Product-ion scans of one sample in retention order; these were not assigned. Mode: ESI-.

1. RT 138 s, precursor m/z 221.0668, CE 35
59.0134 999

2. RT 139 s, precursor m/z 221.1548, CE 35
59.0134 999
221.1538 52

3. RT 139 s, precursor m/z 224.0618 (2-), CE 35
79.9570 26
81.9527 13
96.9596 999
97.9590 22
98.9554 393
98.9637 77
225.5704 70
226.0673 31
351.1624 37
352.1660 12
353.1591 24
353.1774 20

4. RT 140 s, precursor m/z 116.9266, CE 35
59.0134 12
99.9253 999
116.9280 604

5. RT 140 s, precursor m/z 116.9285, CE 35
41.0028 17
59.0134 117
71.0136 11
71.0498 13
100.9254 999

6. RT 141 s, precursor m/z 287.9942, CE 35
59.0134 999
143.9514 33
203.9722 30
227.9723 17

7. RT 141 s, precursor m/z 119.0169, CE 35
59.0134 999

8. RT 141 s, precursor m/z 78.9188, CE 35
78.9184 999

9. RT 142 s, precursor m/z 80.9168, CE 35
80.9164 999
80.9647 7

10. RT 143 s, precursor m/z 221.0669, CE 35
59.0134 999

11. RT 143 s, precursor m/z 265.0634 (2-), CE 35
79.9570 10
85.0290 15
96.9596 970
162.9077 16
180.9182 10
204.9178 15
205.9259 12
221.1171 25
221.1539 12
224.0609 999
224.5624 208
351.1623 151
352.1656 26

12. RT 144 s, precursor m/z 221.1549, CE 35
59.0134 999
221.1537 34

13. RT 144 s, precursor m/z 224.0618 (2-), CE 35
79.9569 24
96.9596 999
224.0610 794
351.1624 100
352.1659 21

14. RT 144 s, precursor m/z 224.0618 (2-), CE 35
79.9569 23
96.9596 999
98.9553 41
224.0610 575
351.1624 88
352.1657 23

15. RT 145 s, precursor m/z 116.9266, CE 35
59.0134 12
99.9253 999
116.9280 575

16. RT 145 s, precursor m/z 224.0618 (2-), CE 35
79.9569 23
96.9596 999
97.9590 29
98.9554 172
98.9637 33
225.5704 40
351.1623 23
352.1659 59
353.1583 10
353.1770 15

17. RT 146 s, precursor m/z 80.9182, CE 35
80.9164 999

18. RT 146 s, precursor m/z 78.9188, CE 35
78.9184 999

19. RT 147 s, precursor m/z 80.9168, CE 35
80.9164 999

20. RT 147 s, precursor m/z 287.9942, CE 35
59.0134 999
125.9409 12
143.9514 32
185.9619 14
203.9723 19
227.9724 16

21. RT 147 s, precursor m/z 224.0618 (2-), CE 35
79.9569 22
81.9527 10
96.9596 999
97.9590 20
98.9554 360
98.9637 70
225.5704 92
226.0670 42
351.1625 32
353.1577 14
353.1768 28

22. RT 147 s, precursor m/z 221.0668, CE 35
59.0134 999

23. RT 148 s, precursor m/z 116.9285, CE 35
41.0029 20
59.0134 119
71.0499 12
73.0293 12
99.9255 11
100.9254 999

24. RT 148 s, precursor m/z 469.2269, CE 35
96.9596 999
469.2259 153

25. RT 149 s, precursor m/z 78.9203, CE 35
78.9184 999

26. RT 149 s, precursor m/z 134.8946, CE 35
40.9089 14
41.9981 50
55.0206 16
59.0135 25
65.0140 23
75.0084 14
76.9697 15
79.9570 44
80.9649 26
93.0343 20
99.9253 811
106.0657 27
107.0499 31
134.8940 999

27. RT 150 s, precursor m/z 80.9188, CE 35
80.9164 999

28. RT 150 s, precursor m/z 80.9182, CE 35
80.9164 999

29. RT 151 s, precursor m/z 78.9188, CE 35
78.9184 999

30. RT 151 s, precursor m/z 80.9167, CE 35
80.9164 999

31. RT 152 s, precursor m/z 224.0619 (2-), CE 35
79.9570 25
96.9596 999
224.0610 678
351.1625 98
352.1658 21

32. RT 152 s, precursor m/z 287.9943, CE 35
59.0134 999
125.9408 10
143.9514 33
203.9723 32
227.9724 16

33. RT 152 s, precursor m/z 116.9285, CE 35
59.0134 16
99.9253 999
116.9280 607

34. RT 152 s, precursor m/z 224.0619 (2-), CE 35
79.9569 24
96.9596 999
98.9554 41
224.0611 488
351.1625 75
352.1658 17

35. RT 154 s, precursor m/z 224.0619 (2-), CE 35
79.9570 25
96.9597 999
97.9591 22
98.9555 126
98.9639 24
225.5710 98
351.1637 13
352.1670 37
353.1790 30

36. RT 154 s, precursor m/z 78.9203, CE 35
78.9184 999

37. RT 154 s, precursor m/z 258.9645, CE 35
78.9185 26
80.9164 999

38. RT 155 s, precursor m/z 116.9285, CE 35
41.0030 15
43.0186 14
59.0134 180
71.0500 12
90.0346 13
100.9254 999

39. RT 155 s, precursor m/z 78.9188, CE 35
78.9184 999

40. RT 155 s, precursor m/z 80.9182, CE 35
80.9164 999
80.9647 6

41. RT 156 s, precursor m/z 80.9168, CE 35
80.9164 999
80.9647 6

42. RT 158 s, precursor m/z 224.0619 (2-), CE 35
79.9569 24
96.9596 999
224.0609 673
351.1624 91
352.1658 20

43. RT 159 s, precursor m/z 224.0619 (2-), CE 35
79.9569 22
96.9596 999
97.9590 14
98.9554 72
98.9638 14
225.5708 155
352.1669 23
353.1792 48
354.1827 12

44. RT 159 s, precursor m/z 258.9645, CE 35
78.9184 26
80.9164 999

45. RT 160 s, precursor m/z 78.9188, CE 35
78.9184 999

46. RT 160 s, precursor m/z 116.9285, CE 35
41.0029 11
59.0134 27
99.9253 999
116.9280 563

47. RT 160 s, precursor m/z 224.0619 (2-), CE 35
78.9185 31
79.9569 26
96.9596 999
97.9589 12
98.9554 113
98.9638 20
225.5703 249
226.0674 107
353.1779 61
354.1813 18

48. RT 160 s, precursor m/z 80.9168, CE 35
80.9164 999
80.9647 14

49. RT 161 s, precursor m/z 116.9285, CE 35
41.0028 27
41.9981 11
43.0186 11
59.0134 262
71.0135 21
71.0498 45
73.0290 11
90.0348 14
100.9254 999

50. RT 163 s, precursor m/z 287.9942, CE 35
59.0134 999
143.9513 34
203.9722 30
227.9723 19

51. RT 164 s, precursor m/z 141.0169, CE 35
41.9981 10
59.0134 999
80.9164 17

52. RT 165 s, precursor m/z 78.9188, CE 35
75.9376 6
78.9184 999

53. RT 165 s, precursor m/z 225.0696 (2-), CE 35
79.9569 26
96.9596 999
98.9554 40
225.0688 868
352.1660 11
353.1780 67
354.1813 15

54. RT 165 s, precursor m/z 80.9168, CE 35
40.0162 6
47.0445 6
77.8865 7
80.9164 999

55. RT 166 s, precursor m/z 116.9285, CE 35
41.0029 16
59.0134 31
71.0134 10
71.0498 20
99.9253 999
116.9279 585

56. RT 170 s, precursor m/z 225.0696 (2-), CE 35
59.0135 11
79.9569 26
96.9596 999
97.9589 12
98.9554 48
225.0688 847
353.1779 61
354.1810 12

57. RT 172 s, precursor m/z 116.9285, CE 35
41.0028 19
59.0134 44
71.0134 14
71.0498 34
99.9253 999
116.9280 583

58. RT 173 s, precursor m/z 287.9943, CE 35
59.0134 999
143.9514 32
203.9722 34
227.9724 16

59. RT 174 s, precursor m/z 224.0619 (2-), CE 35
79.9570 15
96.9597 999
224.0615 498
351.1636 36

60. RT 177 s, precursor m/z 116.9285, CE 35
41.0029 23
59.0134 54
71.0498 38
99.9253 999
116.9280 583

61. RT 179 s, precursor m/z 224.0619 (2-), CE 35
79.9571 17
96.9597 999
123.9016 10
224.0616 458
351.1638 31

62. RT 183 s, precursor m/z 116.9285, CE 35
41.0029 22
59.0134 70
71.0498 46
99.9253 999
116.9280 589

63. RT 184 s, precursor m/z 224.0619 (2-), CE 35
79.9569 15
96.9597 999
123.9016 17
125.8992 21
178.2956 10
224.0615 454
351.1635 44

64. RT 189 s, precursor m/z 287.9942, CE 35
59.0134 999
143.9513 34
203.9721 33
227.9722 18

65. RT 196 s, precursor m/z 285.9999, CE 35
59.0134 999
141.9569 32
201.9777 31
225.9785 15

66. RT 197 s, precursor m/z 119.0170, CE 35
59.0134 999

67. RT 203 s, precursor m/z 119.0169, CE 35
59.0134 999

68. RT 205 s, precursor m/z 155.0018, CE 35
59.0134 999
74.9906 22
76.9696 11
80.9647 358

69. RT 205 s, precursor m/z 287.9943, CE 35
59.0134 999
60.0168 125
144.9515 18
204.9729 18
228.9739 13

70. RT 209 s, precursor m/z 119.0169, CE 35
59.0134 999

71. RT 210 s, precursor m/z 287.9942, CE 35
59.0134 999
143.9514 33
203.9722 31
227.9723 16

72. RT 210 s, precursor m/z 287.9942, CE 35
59.0134 999
60.0168 122
144.9516 18
204.9730 14
228.9730 11

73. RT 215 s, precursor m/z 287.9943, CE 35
59.0134 999
125.9408 11
143.9514 36
203.9723 32
227.9724 17

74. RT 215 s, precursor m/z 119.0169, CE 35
59.0134 999

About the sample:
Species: Homo sapiens
Instrument: Thermo Orbitrap Fusion Lumos Tribrid
Material: bone marrow serum
Method: HILIC negative
Time: day 28 after CAR T infusion
Treatment: CD19 CAR T cell therapy
Clinical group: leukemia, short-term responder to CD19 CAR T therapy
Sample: sample source: Bone marrow serum
Title: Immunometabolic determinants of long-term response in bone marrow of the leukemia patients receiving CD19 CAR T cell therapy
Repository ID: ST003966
